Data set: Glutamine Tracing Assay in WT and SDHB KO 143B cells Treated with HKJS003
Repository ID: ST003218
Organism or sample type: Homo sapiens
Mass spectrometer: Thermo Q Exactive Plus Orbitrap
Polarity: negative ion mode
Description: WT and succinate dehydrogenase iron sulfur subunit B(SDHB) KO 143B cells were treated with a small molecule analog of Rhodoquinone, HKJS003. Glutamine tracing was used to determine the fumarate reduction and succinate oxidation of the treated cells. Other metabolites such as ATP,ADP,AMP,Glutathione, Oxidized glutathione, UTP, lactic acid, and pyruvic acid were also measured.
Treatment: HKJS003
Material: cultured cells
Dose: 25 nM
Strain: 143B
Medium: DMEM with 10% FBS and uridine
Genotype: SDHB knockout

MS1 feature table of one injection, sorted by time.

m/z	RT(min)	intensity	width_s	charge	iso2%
151.070	14.98	5.2e4	6	-	-
222.078	14.98	5.2e4	6	-	-
235.084	14.98	5.0e4	4	-	-
257.080	14.98	5.0e4	12	-	-
260.116	14.98	4.9e4	4	-	-
84.019	15.01	1.2e5	73	-	-
194.057	15.01	9.2e4	28	-	-
187.073	15.01	8.7e4	20	-	-
197.058	15.01	8.4e4	7	-	-
132.031	15.01	8.3e4	6	-	-
164.057	15.01	7.6e4	25	-	-
158.054	15.01	7.6e4	12	-	-
168.077	15.01	7.4e4	10	-	-
182.963	15.01	7.3e4	61	-	-
76.987	15.01	6.6e4	6	-	-
176.065	15.01	6.3e4	15	-	-
216.052	15.01	6.1e4	12	-	-
95.060	15.01	6.0e4	86	-	-
72.992	15.01	5.9e4	26	-	-
92.013	15.01	5.8e4	10	-	-
169.086	15.01	5.5e4	29	-	-
233.068	15.01	5.3e4	12	-	-
238.085	15.01	5.2e4	4	-	-
240.100	15.01	4.9e4	9	-	-
151.039	15.08	5.6e4	9	-	-
194.939	15.08	5.4e4	13	-	-
133.065	15.08	5.2e4	15	-	-
200.173	15.10	4.9e4	13	-	-
118.050	15.13	6.0e4	41	-	-
127.039	15.13	5.3e4	29	-	-
76.987	15.15	7.1e4	9	-	-
143.045	15.15	6.3e4	20	-	-
90.026	15.15	6.3e4	10	-	-
99.008	15.15	5.1e4	12	-	-
176.941	15.17	5.6e4	39	-	-
140.071	15.17	5.1e4	17	-	-
178.073	15.20	7.8e4	20	-	-
109.003	15.20	7.3e4	10	-	-
96.044	15.20	6.7e4	74	-	-
207.052	15.20	5.6e4	12	-	-
121.059	15.20	5.3e4	7	-	-
188.082	15.20	5.2e4	7	-	-
87.039	15.22	5.1e4	36	-	-
188.046	15.25	6.5e4	17	-	-
186.042	15.25	6.2e4	6	-	-
92.013	15.25	5.2e4	9	-	-
168.077	15.25	4.8e4	13	-	-
158.054	15.27	5.7e4	20	-	-
169.123	15.30	6.0e4	14	-	-
99.008	15.32	5.3e4	17	-	-
151.039	15.32	4.8e4	7	-	-
136.949	15.34	5.3e4	30	-	-
204.052	15.34	5.2e4	7	-	-
131.090	15.37	6.0e4	28	-	-
107.037	15.39	9.8e4	6	-	-
116.042	15.39	6.9e4	17	-	-
216.928	15.39	6.1e4	23	-	-
215.068	15.39	5.8e4	6	-	-
108.032	15.39	5.4e4	6	-	-
90.026	15.42	5.1e4	7	-	-
169.086	15.46	5.4e4	9	-	-
128.913	15.49	5.5e4	23	-	-
140.965	15.49	5.4e4	42	-	-
176.941	15.49	4.9e4	7	-	-
143.045	15.51	5.2e4	9	-	-
125.071	15.54	4.9e4	23	-	-
160.070	15.59	7.1e4	17	-	-
124.014	15.61	6.9e4	13	-	-
131.043	15.61	5.2e4	10	-	-
107.060	15.61	5.1e4	7	-	-
147.019	15.61	4.9e4	10	-	-
176.065	15.61	4.9e4	9	-	-
118.004	15.63	1.0e5	13	-	-
158.054	15.63	7.3e4	12	-	-
108.032	15.63	6.7e4	12	-	-
92.013	15.63	5.9e4	12	-	-
90.026	15.63	5.7e4	20	-	-
133.065	15.63	5.6e4	33	-	-
106.036	15.63	5.5e4	9	-	-
137.071	15.63	5.2e4	6	-	-
96.959	15.68	6.3e4	12	-	-
144.110	15.71	7.4e4	145	-	-
90.922	15.71	5.8e4	7	-	-
159.893	15.71	5.4e4	6	-	-
111.008	15.71	5.4e4	45	-	-
127.039	15.73	5.1e4	25	-	-
199.097	15.75	6.0e4	22	-	-
144.019	15.78	1.1e5	12	-	-
164.057	15.78	8.3e4	36	-	-
187.073	15.78	8.2e4	25	-	-
197.083	15.78	8.1e4	39	-	-
131.043	15.78	8.1e4	6	-	-
121.003	15.78	7.8e4	29	-	-
174.030	15.78	7.5e4	10	-	-
145.040	15.78	7.3e4	28	-	-
188.082	15.78	7.2e4	13	-	-
216.052	15.78	6.4e4	25	-	-
204.052	15.78	6.4e4	20	-	-
92.013	15.78	6.2e4	16	-	-
137.071	15.78	6.1e4	20	-	-
233.068	15.78	5.8e4	13	-	-
121.059	15.78	5.4e4	10	-	-
151.070	15.78	5.4e4	14	-	-
280.096	15.78	5.2e4	4	-	-
227.093	15.78	5.2e4	17	-	-
194.939	15.78	5.1e4	9	-	-
270.111	15.78	4.9e4	4	-	-
136.949	15.83	5.8e4	7	-	-
76.987	15.83	5.7e4	6	-	-
122.043	15.83	4.9e4	7	-	-
119.043	15.85	5.6e4	10	-	-
111.008	15.88	5.1e4	13	-	-
167.045	15.90	7.6e4	32	-	-
188.046	15.90	7.6e4	20	-	-
207.052	15.90	5.5e4	12	-	-
108.027	15.90	5.1e4	7	-	-
200.173	15.92	5.4e4	48	-	-
133.065	15.95	5.6e4	38	-	-
99.008	15.95	4.8e4	19	-	-
137.054	15.97	8.8e4	38	-	-
149.082	15.97	7.1e4	22	-	-
197.057	15.97	6.1e4	12	-	-
118.050	15.97	5.9e4	9	-	-
149.071	15.97	5.7e4	6	-	-
238.073	15.97	5.6e4	22	-	-
90.026	15.97	5.3e4	26	-	-
238.084	15.97	5.1e4	10	-	-
134.054	15.97	5.0e4	12	-	-
222.078	15.97	5.0e4	13	-	-
140.965	15.97	4.9e4	30	-	-
158.054	16.00	6.4e4	35	-	-
169.086	16.04	6.1e4	22	-	-
131.090	16.04	5.4e4	16	-	-
72.992	16.12	8.2e4	58	-	-
124.014	16.12	7.0e4	29	-	-
123.066	16.12	5.1e4	6	-	-
116.079	16.12	5.0e4	6	-	-
94.003	16.14	3.2e5	28	-	-
104.024	16.14	1.6e5	38	-	-
109.003	16.14	1.2e5	28	-	-
79.029	16.14	1.1e5	57	-	-
84.027	16.14	8.7e4	35	-	-
164.057	16.14	7.6e4	12	-	-
93.045	16.14	7.3e4	20	-	-
92.032	16.14	7.3e4	58	-	-
139.014	16.14	7.3e4	49	-	-
181.072	16.14	7.0e4	16	-	-
121.059	16.14	6.9e4	9	-	-
168.077	16.14	6.2e4	30	-	-
207.052	16.14	6.1e4	7	-	-
188.046	16.14	6.0e4	19	-	-
186.041	16.14	5.8e4	17	-	-
192.041	16.14	5.5e4	6	-	-
169.123	16.14	5.5e4	25	-	-
139.061	16.14	5.4e4	7	-	-
96.959	16.14	5.3e4	20	-	-
141.055	16.14	5.2e4	9	-	-
88.003	16.14	5.2e4	10	-	-
150.001	16.14	5.1e4	12	-	-
165.066	16.14	5.0e4	15	-	-
201.041	16.14	4.9e4	7	-	-
201.089	16.17	7.1e4	39	-	-
92.013	16.17	7.0e4	9	-	-
106.036	16.17	6.8e4	15	-	-
140.071	16.17	5.7e4	38	-	-
174.030	16.29	5.4e4	12	-	-
121.003	16.36	6.6e4	10	-	-
181.072	16.36	6.2e4	9	-	-
99.008	16.38	6.3e4	9	-	-
150.001	16.38	5.2e4	7	-	-
119.043	16.38	5.0e4	13	-	-
98.966	16.38	4.8e4	7	-	-
